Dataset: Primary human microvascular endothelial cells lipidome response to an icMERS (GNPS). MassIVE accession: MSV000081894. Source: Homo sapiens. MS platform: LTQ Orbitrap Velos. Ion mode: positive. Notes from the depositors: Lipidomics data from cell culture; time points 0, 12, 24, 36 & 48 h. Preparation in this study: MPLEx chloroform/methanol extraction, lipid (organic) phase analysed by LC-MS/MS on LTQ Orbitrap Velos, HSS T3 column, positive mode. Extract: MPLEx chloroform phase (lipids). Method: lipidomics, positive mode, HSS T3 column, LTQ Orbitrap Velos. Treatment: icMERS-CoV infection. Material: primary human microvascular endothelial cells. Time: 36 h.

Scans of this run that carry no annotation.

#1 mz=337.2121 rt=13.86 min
DOMINANT [over 20%]	319.3002	301.2658
INTERMEDIATE [5 to 20%]	320.3196	302.3462	281.1684	251.2415	209.2364	177.1511	151.1835	125.0930	123.1290
MINOR [up to 5%]	283.3212	277.2839	273.2882	263.2777	249.2696	235.1907	205.1385	195.2343	193.1970	181.1720	179.1584	163.1684	153.1973	149.1633	137.1413	135.0811	111.1490

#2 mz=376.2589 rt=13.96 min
DOMINANT [over 20%]	359.2204	358.3283	357.3479	302.2355	293.2223	292.2370	291.2125	274.2438
INTERMEDIATE [5 to 20%]	341.3084	331.3573	320.2914	319.2446	318.2307	316.2995	275.2700	260.2409	259.2408	236.2006	217.0760	209.2057
MINOR [up to 5%]	340.3765	313.2325	312.2380	303.2272	247.2296	234.2684	232.1989	99.0829

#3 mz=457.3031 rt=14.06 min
DOMINANT [over 20%]	397.2921	355.2048	325.2371	313.1987	313.1649	299.1673	286.2165	272.2273	267.1944	258.2740	255.1219	253.1381	247.1347	219.8601	199.0733	195.0996	181.0833	175.1490	156.1387	151.9408	149.0594	148.9687	139.0734	123.1169	123.0818	123.0414	105.0698	91.0867

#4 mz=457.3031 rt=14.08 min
DOMINANT [over 20%]	440.3668	439.3681	399.3728
INTERMEDIATE [5 to 20%]	449.2041	438.5127	401.3972	397.3063	383.3429	381.3407	355.3482	344.3383	341.3300	325.3373	313.1868	255.2008	253.2690
MINOR [up to 5%]	422.4055	394.3848	345.3159	335.2603	327.2739	323.2262	307.3109	297.2607	279.2877	213.1165	155.1448	139.0805

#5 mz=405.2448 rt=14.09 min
DOMINANT [over 20%]	375.2821	303.1983
INTERMEDIATE [5 to 20%]	387.3141	170.1535
MINOR [up to 5%]	388.2517	349.2701	331.2350	169.1663

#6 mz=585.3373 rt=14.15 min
DOMINANT [over 20%]	371.2107	216.1024
INTERMEDIATE [5 to 20%]	538.3561	298.1535
MINOR [up to 5%]	568.4387	567.4535	453.2736	416.2467	397.2454	372.0872	331.1887	324.2863	255.1380	242.2505	202.0842	158.9914	123.1264

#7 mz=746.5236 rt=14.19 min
DOMINANT [over 20%]	729.6195	227.2030
INTERMEDIATE [5 to 20%]	729.0082
MINOR [up to 5%]	738.0814	716.4507	685.5833	641.4869	547.4510	503.4481	403.3241	359.3504	353.3405	271.2598	255.2541	177.1626

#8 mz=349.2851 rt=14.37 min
DOMINANT [over 20%]	331.3628
INTERMEDIATE [5 to 20%]	332.3625	313.3269	303.3637	293.1878	291.3519	289.2601	205.1931	191.1363	165.1819	163.1716	151.1643	137.1200	133.1573	123.0787	119.0963	109.1117	95.0705
MINOR [up to 5%]	307.3591	305.0917	265.2378	249.2304	233.1522	223.2405	195.1234	187.1578	177.1479	125.1238

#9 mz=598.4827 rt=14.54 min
DOMINANT [over 20%]	589.6288	581.4546	580.4869	532.3195	487.4507	308.3022	291.2034	273.1920	227.2258
INTERMEDIATE [5 to 20%]	590.4854	586.9481	568.4084	563.5459	553.5521	552.5542	543.2925	542.3201	541.4243	540.4158	538.3939	535.4767	526.5603	519.4291	513.3370	486.4661	255.2589	184.1289	147.1090

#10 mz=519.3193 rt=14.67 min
DOMINANT [over 20%]	519.3198	419.2310
INTERMEDIATE [5 to 20%]	483.3426	136.0524
MINOR [up to 5%]	463.2543	460.2509	456.3197	453.3329	425.3011	390.3348	383.2537	379.1998	364.2806	363.2749	302.1959	218.1310	202.1077	184.1697	170.1544	162.0762	140.1435	124.1117	104.1068	100.0754

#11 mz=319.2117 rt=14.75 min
DOMINANT [over 20%]	301.2456	263.0982	207.1012
INTERMEDIATE [5 to 20%]	197.1640	149.0840
MINOR [up to 5%]	302.2519	291.3152	283.2684	273.2720	259.1465	257.2655	249.3162	245.2939	235.2411	219.2303	217.1534	205.2393	193.1438	191.1921	179.2202	177.2113	175.1202	165.1771	163.1369	151.1093	137.1707	135.1501

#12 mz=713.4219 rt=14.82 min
DOMINANT [over 20%]	581.3975	499.2919	298.1518	216.0612
INTERMEDIATE [5 to 20%]	538.2715	500.2203	416.2284	159.0632
MINOR [up to 5%]	704.7065	696.5303	695.5379	655.3792	614.0865	613.1750	582.3984	525.3279	459.2761	367.2544	299.2198	242.1977	217.0410	202.2394	166.1663
